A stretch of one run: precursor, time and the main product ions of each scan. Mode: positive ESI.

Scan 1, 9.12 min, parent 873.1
97.9 218
153.0 244
159.0 414
162.9 213
197.9 266
208.2 218
227.0 999
229.0 223
237.1 244
299.9 223
322.9 250
329.2 813
330.2 478
331.3 213
345.2 223
362.9 218
397.2 473
425.0 260
430.2 223
430.9 282
456.3 213
465.2 340
467.2 229
472.9 223
488.8 223
491.3 229
502.9 239
510.8 218
537.4 223
634.9 223
643.5 244
773.6 292
799.8 223
803.4 218
837.6 223
869.8 271

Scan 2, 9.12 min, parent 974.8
52.1 135
122.7 105
154.4 93
159.0 204
160.0 81
162.9 105
181.8 95
201.0 89
219.1 97
227.0 999
265.1 83
269.7 95
287.0 81
294.9 93
329.2 230
330.2 81
331.7 81
362.9 418
363.0 95
397.2 188
430.9 256
465.2 99
467.2 85
499.0 83
511.4 79
531.9 83
539.2 81
545.3 81
577.5 81
634.9 119
685.4 87
697.3 109
703.5 115
749.6 85
838.8 81
840.2 113

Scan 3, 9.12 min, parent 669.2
45.1 131
91.0 161
111.9 174
121.1 144
159.0 375
159.0 174
189.1 137
212.7 148
222.1 164
227.0 674
227.9 154
233.1 137
243.1 161
263.2 137
283.3 158
283.3 154
312.3 131
323.3 131
329.2 999
331.1 144
377.2 148
397.2 265
431.9 164
459.3 164
465.2 144
465.3 215
584.5 161
610.5 141
627.1 141
636.2 205
649.1 151
666.3 148
666.5 184
667.1 188
669.4 258
669.6 134

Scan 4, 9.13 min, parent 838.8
64.7 69
69.5 81
118.6 73
157.1 83
159.0 399
159.0 96
171.7 71
173.1 111
175.1 76
179.3 84
183.2 86
214.0 103
226.9 999
228.0 98
229.0 98
261.1 73
268.2 84
270.9 73
287.0 74
294.9 146
329.2 96
329.2 375
330.3 187
331.5 71
347.0 91
362.9 263
430.9 155
450.3 86
465.2 129
469.2 71
528.9 91
535.3 71
569.4 74
635.5 78
651.4 76
676.2 73

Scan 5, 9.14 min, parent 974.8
68.2 65
72.7 77
91.0 68
107.4 79
155.1 65
155.8 68
157.4 102
159.0 215
162.5 94
217.2 74
227.0 999
229.0 107
294.9 83
329.2 115
343.1 87
359.2 71
362.9 167
363.9 69
400.3 68
406.9 66
430.9 430
432.9 75
465.2 66
466.2 66
498.9 98
566.9 75
567.9 87
601.2 66
605.3 69
696.6 82
702.9 72
769.5 74
786.5 68
841.5 68
893.2 72
972.2 80

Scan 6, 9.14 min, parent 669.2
122.0 295
129.0 359
159.0 851
184.9 394
213.1 359
226.9 542
229.0 422
242.9 274
247.1 281
249.1 295
250.5 289
283.3 436
294.9 387
312.3 274
329.2 999
329.7 281
330.2 366
330.3 359
331.3 324
338.2 352
352.9 289
369.1 310
374.2 289
397.2 295
421.2 366
430.8 281
433.2 359
443.5 366
464.2 281
465.2 457
485.4 281
599.4 387
638.2 267
667.5 274
669.5 506

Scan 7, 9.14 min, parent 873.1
58.5 283
107.9 214
112.8 214
159.0 652
159.0 267
178.0 267
184.5 240
184.9 208
188.2 272
200.9 262
225.0 251
227.0 876
242.9 310
261.9 219
291.2 214
294.9 214
295.9 251
329.2 903
329.3 305
330.2 214
362.9 481
398.3 235
398.9 208
401.3 224
459.4 224
460.6 305
465.2 999
621.6 219
635.9 256
669.5 267
714.8 219
755.7 219
838.6 267
862.8 224
869.8 449
870.5 240

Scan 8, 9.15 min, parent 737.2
105.8 185
107.9 201
109.2 214
125.8 193
135.1 176
159.0 999
162.9 189
227.0 600
227.1 248
229.0 176
230.9 180
242.9 227
321.2 176
322.5 176
329.2 688
330.2 252
331.4 189
345.2 189
362.9 193
397.2 193
397.3 189
398.2 197
399.2 222
469.3 218
525.1 206
527.3 172
587.3 172
595.4 193
600.5 172
672.6 180
693.6 214
701.2 172
709.5 193
713.5 180
734.9 172
737.5 214

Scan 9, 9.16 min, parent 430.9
69.1 112
75.1 41
119.2 105
128.7 142
130.5 94
158.9 138
159.0 999
184.9 64
216.3 56
227.0 288
245.2 176
263.1 176
284.9 52
291.1 135
294.2 112
310.3 94
311.3 157
343.1 138
373.2 109
377.1 153
387.2 120
390.2 109
429.2 37
431.2 138

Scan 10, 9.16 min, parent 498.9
60.2 102
66.9 122
91.0 125
115.1 61
124.5 61
132.2 127
137.7 149
139.9 91
144.9 94
145.4 61
159.0 999
160.0 122
162.9 241
169.1 100
171.5 83
178.9 122
184.9 100
225.9 89
226.9 487
228.0 113
230.9 202
252.9 83
252.9 119
276.9 105
298.9 141
304.9 116
317.2 69
352.2 100
397.2 69
413.2 97
440.4 94
443.3 61
457.4 91
496.3 61
496.8 105
497.4 100

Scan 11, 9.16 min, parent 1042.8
90.0 111
123.1 107
135.4 118
159.0 278
160.0 114
173.4 97
220.9 93
227.0 999
228.0 99
230.9 103
242.9 233
244.9 105
286.0 109
332.6 99
333.2 120
362.9 273
363.0 114
397.2 93
430.9 505
434.5 97
447.0 116
465.2 166
466.2 118
468.2 95
498.9 246
566.9 290
601.2 114
632.9 90
634.9 99
686.5 145
714.3 90
733.2 120
757.7 120
775.9 95
793.8 93
1012.0 111

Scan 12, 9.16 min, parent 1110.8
51.7 151
53.7 111
54.1 137
72.6 161
114.4 119
159.0 217
217.5 127
227.0 999
228.0 135
228.7 116
229.0 151
242.9 132
243.9 111
263.1 124
294.9 219
295.2 116
296.9 119
329.3 201
362.9 653
406.2 111
407.0 116
430.9 516
465.2 135
466.2 156
498.9 217
499.9 114
503.1 124
566.9 254
577.4 122
587.6 137
634.9 164
702.9 201
703.7 116
863.1 130
897.4 116
937.5 124

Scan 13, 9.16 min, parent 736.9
50.2 160
55.6 156
91.0 134
97.9 144
135.0 160
139.1 150
159.0 453
160.0 153
181.0 134
184.5 166
227.0 999
227.0 140
230.9 204
243.0 140
245.1 137
291.5 156
297.1 156
327.2 153
329.2 434
330.2 150
362.9 207
366.9 243
430.9 140
431.9 140
444.9 144
467.9 134
553.3 169
605.5 160
623.5 140
672.4 150
693.5 166
710.7 140
711.5 137
716.8 137
733.5 198
733.5 383

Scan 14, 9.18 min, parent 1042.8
103.0 53
114.9 56
159.0 242
167.3 53
167.5 62
177.0 46
186.0 53
187.2 60
199.1 48
200.9 46
205.6 47
215.0 55
218.9 52
227.0 999
228.0 123
294.9 181
295.9 50
298.9 83
329.2 51
362.9 177
381.2 50
409.3 47
428.2 49
430.9 451
433.2 53
445.0 47
465.2 75
475.3 48
498.9 148
566.9 81
566.9 95
634.9 69
660.1 51
761.5 51
970.8 51
976.2 58

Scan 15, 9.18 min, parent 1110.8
49.4 117
69.9 122
114.1 158
138.2 122
144.5 122
159.0 285
174.9 135
227.0 999
271.0 132
293.0 138
294.9 153
329.2 122
362.9 407
398.2 119
430.9 439
437.2 106
447.2 109
465.2 109
497.4 114
498.9 231
515.9 119
535.2 112
544.8 132
568.9 114
583.9 109
625.5 150
634.9 109
636.9 104
638.9 127
671.4 122
677.8 104
728.8 104
770.9 104
778.7 119
906.8 215
1087.9 138

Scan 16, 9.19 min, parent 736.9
159.0 394
168.0 120
183.1 160
187.3 210
227.0 999
263.8 134
294.9 127
298.9 160
322.3 114
329.2 307
329.3 284
347.2 150
359.2 167
362.9 160
366.9 147
381.3 137
397.2 140
430.9 311
457.4 134
460.0 137
465.2 140
465.3 117
531.5 127
532.5 147
545.4 137
584.4 184
601.7 157
638.9 154
658.6 147
700.5 144
700.8 114
711.8 167
733.5 120
733.5 130
733.6 140
734.6 130

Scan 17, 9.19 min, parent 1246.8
87.0 262
158.6 238
159.0 281
170.1 213
227.0 601
227.0 179
294.9 179
319.8 209
344.7 233
362.9 553
363.9 194
378.9 301
382.4 179
430.9 999
488.9 194
498.9 383
500.9 242
566.9 296
567.9 194
585.5 213
588.5 218
602.8 179
604.5 267
634.9 189
636.9 281
685.5 233
702.9 509
703.9 223
770.8 218
892.9 194
898.8 194
961.7 233
969.6 189
994.8 223
1049.2 296
1110.8 209

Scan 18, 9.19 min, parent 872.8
69.5 331
103.7 301
119.1 307
134.5 313
159.0 999
184.9 236
215.5 290
220.9 260
224.2 355
227.0 916
260.0 307
272.9 242
294.9 319
299.9 254
303.0 230
348.9 272
349.1 230
362.9 248
369.2 337
371.2 242
372.7 290
431.0 236
465.2 396
465.2 443
487.4 272
498.9 698
519.3 230
568.8 355
574.2 313
610.8 272
729.8 272
735.6 230
741.7 236
757.6 426
848.1 266
869.8 272

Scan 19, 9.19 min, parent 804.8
60.1 216
123.8 224
140.1 238
148.2 180
158.1 189
159.0 572
174.9 180
191.5 189
201.4 194
227.0 999
242.9 308
243.9 185
294.5 180
294.9 515
329.2 387
330.2 361
398.1 185
402.1 198
430.9 255
432.9 189
434.9 180
465.2 638
476.5 229
509.2 194
519.4 180
541.9 189
603.2 189
617.5 176
625.9 198
665.4 185
666.4 202
722.8 189
728.8 194
742.6 194
757.0 220
805.2 185

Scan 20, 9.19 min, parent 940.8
123.6 165
124.0 161
159.0 256
179.1 165
198.0 180
221.2 176
226.9 999
243.9 188
294.9 241
328.1 176
362.9 264
391.7 157
394.4 161
414.2 195
420.9 168
430.9 230
431.0 168
450.3 176
463.6 176
465.2 310
465.2 191
478.0 157
489.3 207
502.4 180
528.8 157
560.5 180
582.8 165
582.9 172
588.8 168
602.5 157
609.7 195
660.8 161
731.0 161
735.2 161
736.8 180
866.8 218

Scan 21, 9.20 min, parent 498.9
49.8 145
66.0 124
87.0 173
88.8 173
91.0 152
109.7 138
121.3 162
125.9 128
135.0 90
144.9 107
149.7 145
151.3 149
159.0 999
162.0 138
162.9 200
184.9 93
185.1 111
206.1 173
208.9 142
226.8 190
227.0 843
227.0 149
228.0 104
230.9 104
252.9 135
265.6 83
268.1 97
282.4 121
298.9 128
300.9 152
322.9 69
328.2 114
350.9 121
401.2 104
458.3 76
496.3 121

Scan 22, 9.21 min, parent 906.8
71.2 50
83.0 54
88.1 50
91.0 67
92.3 55
112.5 60
151.1 50
156.2 62
159.0 357
162.9 60
201.1 58
227.0 999
243.1 52
258.3 51
287.0 56
294.9 138
327.8 72
362.7 49
362.9 204
363.9 52
430.9 164
431.9 76
434.4 52
461.8 52
502.9 52
524.9 58
567.4 65
612.8 51
668.8 52
699.5 51
802.8 52
839.9 61
841.5 81
843.5 51
875.1 61
904.1 62

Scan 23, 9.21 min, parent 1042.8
60.4 118
115.2 121
119.0 108
146.2 105
159.0 155
159.0 129
162.9 116
171.9 126
173.4 124
187.9 105
213.9 158
227.0 999
251.5 108
291.8 113
295.9 105
329.2 155
344.9 134
354.4 118
362.9 284
363.0 124
430.9 473
431.1 124
431.9 142
434.9 126
479.8 129
480.3 134
498.9 195
507.5 137
556.9 116
622.8 131
634.9 108
756.7 108
866.7 113
963.3 110
1036.0 121
1040.9 113

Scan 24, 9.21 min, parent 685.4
159.0 465
162.9 254
169.1 236
177.1 310
184.9 360
208.9 310
227.0 267
230.9 248
239.1 360
242.9 261
252.8 236
272.3 292
301.1 242
321.9 261
329.2 292
377.3 242
397.2 447
400.0 236
406.9 248
442.8 261
470.8 273
475.5 366
479.2 341
581.4 261
586.5 279
599.5 298
616.9 298
640.1 236
644.7 267
654.1 348
682.5 285
683.8 354
683.9 242
685.3 236
685.4 999
685.6 440

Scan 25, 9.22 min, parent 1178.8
126.9 269
159.0 336
159.6 361
178.0 453
179.3 403
227.0 974
228.0 386
242.9 277
292.9 378
294.9 411
334.9 327
362.9 999
363.9 285
397.2 269
430.9 714
431.9 319
432.9 487
465.2 269
498.9 327
529.9 336
543.8 311
566.9 269
591.4 344
614.7 344
634.9 411
636.4 336
653.3 378
687.4 302
820.7 403
842.7 302
899.1 302
933.8 294
961.8 319
1083.8 369
1099.8 411
1177.3 353

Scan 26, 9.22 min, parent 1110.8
49.6 196
70.6 151
159.0 422
184.0 155
195.5 140
215.7 158
227.0 999
228.0 162
228.0 196
244.9 204
281.0 173
305.0 204
362.9 607
363.9 207
414.8 204
430.9 580
449.2 128
465.2 166
481.2 140
498.9 249
560.4 162
566.9 170
566.9 162
627.5 128
631.5 166
633.1 204
658.9 170
669.2 140
685.4 230
731.9 136
744.7 128
767.1 158
872.8 136
884.7 151
1094.0 136
1107.9 151

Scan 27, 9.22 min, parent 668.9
109.1 219
122.9 238
159.0 542
168.8 262
200.6 238
227.0 999
239.1 329
259.3 238
279.5 292
283.3 286
283.3 286
299.9 250
301.2 305
324.9 244
329.2 286
362.9 201
366.0 219
397.2 268
399.2 231
409.1 219
422.9 262
465.3 244
501.3 262
504.4 231
584.6 335
599.5 213
601.7 384
621.4 244
630.4 244
637.6 268
647.6 219
649.4 292
664.8 262
665.4 213
666.5 286
666.9 256

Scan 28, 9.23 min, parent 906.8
103.5 77
108.4 87
120.6 93
159.0 202
188.5 75
227.0 999
227.0 77
227.8 77
242.9 113
294.9 91
295.9 83
296.9 79
303.1 87
311.1 77
330.2 93
362.9 568
363.0 101
363.9 73
364.9 95
365.9 81
402.2 89
430.9 332
458.6 69
498.9 125
499.0 75
501.2 71
540.8 79
613.7 79
662.8 89
671.9 81
683.6 75
700.4 81
796.7 75
841.6 83
864.8 73
881.4 105

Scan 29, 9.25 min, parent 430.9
56.3 476
91.0 327
91.0 401
100.0 383
108.0 243
126.7 373
132.3 392
141.0 336
141.9 364
144.9 401
159.0 999
159.1 131
160.0 290
184.9 252
202.9 401
222.9 243
226.9 458
243.9 308
253.9 467
257.1 364
259.7 205
311.3 215
312.3 308
361.4 383
362.0 121
371.2 373
373.2 308
373.3 364
429.3 476

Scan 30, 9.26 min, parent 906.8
107.5 262
159.0 388
159.0 218
166.6 257
179.1 184
203.1 179
226.7 189
227.0 999
228.0 199
229.0 242
230.9 194
290.2 199
291.0 170
296.0 165
321.1 194
357.1 194
362.9 383
390.3 204
430.9 466
431.9 175
433.9 160
434.9 165
471.3 218
512.1 179
530.8 262
567.2 213
643.9 213
670.3 165
679.7 179
692.1 209
723.8 204
748.6 160
796.7 189
904.1 160
904.6 184
906.7 189

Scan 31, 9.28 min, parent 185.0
47.2 408
50.7 430
63.2 505
99.0 999
99.3 129
100.0 451
113.9 494
115.0 344
115.9 290
117.0 75
119.0 988
127.0 462
129.0 526
132.0 365
133.0 430
140.0 354
149.0 290
151.0 365
168.1 408
172.1 408

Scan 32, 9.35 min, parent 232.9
45.5 387
104.7 666
116.9 526
118.0 333
130.1 494
131.3 236
132.9 462
140.0 290
140.9 398
156.7 311
156.9 559
157.9 462
158.9 999
165.0 516
170.9 473
173.4 451
176.9 333
177.9 387
181.9 612
182.9 322
184.9 430
186.9 601
189.0 537
189.9 623
190.9 365
191.9 440
195.0 569
197.0 505
197.9 483
212.9 623
214.9 258
219.9 612
232.9 387

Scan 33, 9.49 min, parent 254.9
88.6 301
98.9 333
99.2 301
105.0 341
132.0 396
133.9 317
150.4 278
165.9 349
167.9 325
168.9 373
171.0 301
176.9 365
178.9 357
179.0 341
183.9 817
185.9 325
186.9 301
190.4 357
193.4 380
194.9 412
198.9 341
200.9 278
201.9 325
203.8 293
203.9 246
208.9 230
209.4 468
210.4 436
216.9 230
216.9 254
219.9 404
226.8 270
233.0 293
235.0 999
253.0 325
255.0 357

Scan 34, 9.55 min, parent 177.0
101.9 266
115.0 75
116.9 325
117.9 150
118.9 291
119.1 416
122.9 325
132.9 466
132.9 350
134.9 458
135.9 341
139.0 333
140.0 433
141.0 366
144.5 58
146.8 42
153.9 341
156.4 258
157.0 999
158.0 408
159.1 191
175.0 316
177.0 441

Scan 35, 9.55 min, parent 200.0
51.5 247
58.7 259
84.9 259
89.0 355
90.0 277
94.8 373
102.4 277
104.0 223
111.0 367
116.9 235
117.9 265
121.0 343
123.0 644
129.0 518
132.0 505
134.9 247
136.0 331
139.0 470
139.0 343
140.0 385
141.0 518
142.0 283
148.5 301
149.0 319
157.0 819
159.0 217
160.0 259
160.9 373
171.0 253
173.1 301
175.0 999
177.0 319
178.0 241
179.0 367
180.9 313
186.9 229

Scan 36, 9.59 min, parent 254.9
48.2 381
57.5 275
81.8 293
82.5 306
98.0 250
132.0 244
150.9 281
152.7 275
153.0 293
167.9 350
177.9 262
178.9 262
180.9 262
184.6 287
185.9 275
186.9 306
198.0 244
198.9 562
198.9 281
200.9 325
203.9 256
203.9 343
204.9 244
210.6 368
211.0 275
213.9 250
216.9 393
218.0 343
218.4 406
220.4 306
222.9 331
225.9 244
230.9 312
235.0 999
235.0 287
236.9 437

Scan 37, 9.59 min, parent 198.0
71.0 219
72.0 244
76.4 200
86.1 212
86.6 206
99.5 269
107.5 231
116.5 244
117.1 256
121.0 999
122.0 387
122.6 156
122.9 818
126.0 262
128.9 206
132.9 206
139.0 824
140.0 256
140.5 125
141.0 756
154.5 331
157.0 524
157.0 580
157.0 306
159.0 225
159.1 150
169.0 337
170.5 406
175.0 668
176.0 244
176.0 300
177.0 219
178.9 281
189.1 169
192.9 231
193.0 181

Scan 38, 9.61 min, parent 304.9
62.0 464
74.9 401
139.0 312
156.9 419
161.9 303
183.7 241
189.4 312
198.9 303
201.0 312
204.0 277
204.9 410
208.9 330
209.0 303
209.9 321
224.9 321
227.9 767
228.9 473
229.9 303
230.8 366
237.9 285
240.0 214
245.9 999
246.9 401
247.9 250
248.9 473
258.0 508
258.9 428
261.9 375
263.9 955
264.9 375
281.1 348
282.5 384
283.9 392
284.9 339
290.9 535
305.2 330

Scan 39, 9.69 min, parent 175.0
50.9 241
59.9 95
83.1 267
85.0 379
89.0 422
91.1 439
97.4 336
106.8 327
114.8 327
119.0 336
121.0 344
128.9 310
129.4 129
132.1 353
134.0 172
134.9 431
139.0 353
145.7 284
147.7 164
152.9 422
157.0 999
159.0 422
160.1 344
161.1 103
162.0 465
168.9 388
171.0 327
171.4 405
175.0 482

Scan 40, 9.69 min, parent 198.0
47.4 267
48.5 359
65.7 351
86.1 397
95.6 328
97.2 328
100.5 275
116.9 297
121.0 999
122.9 701
124.0 320
134.9 610
136.0 290
138.4 351
139.0 808
139.0 328
139.9 625
140.9 404
141.0 473
145.9 320
151.0 359
153.0 313
157.0 968
157.7 320
158.0 290
159.0 336
161.3 282
164.4 442
165.5 328
168.9 336
170.9 450
175.0 991
176.0 442
176.0 359
177.0 412
195.0 320

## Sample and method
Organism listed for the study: Actinomyces
Mass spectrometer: maXis
Study: ICBG Stuffs Upload
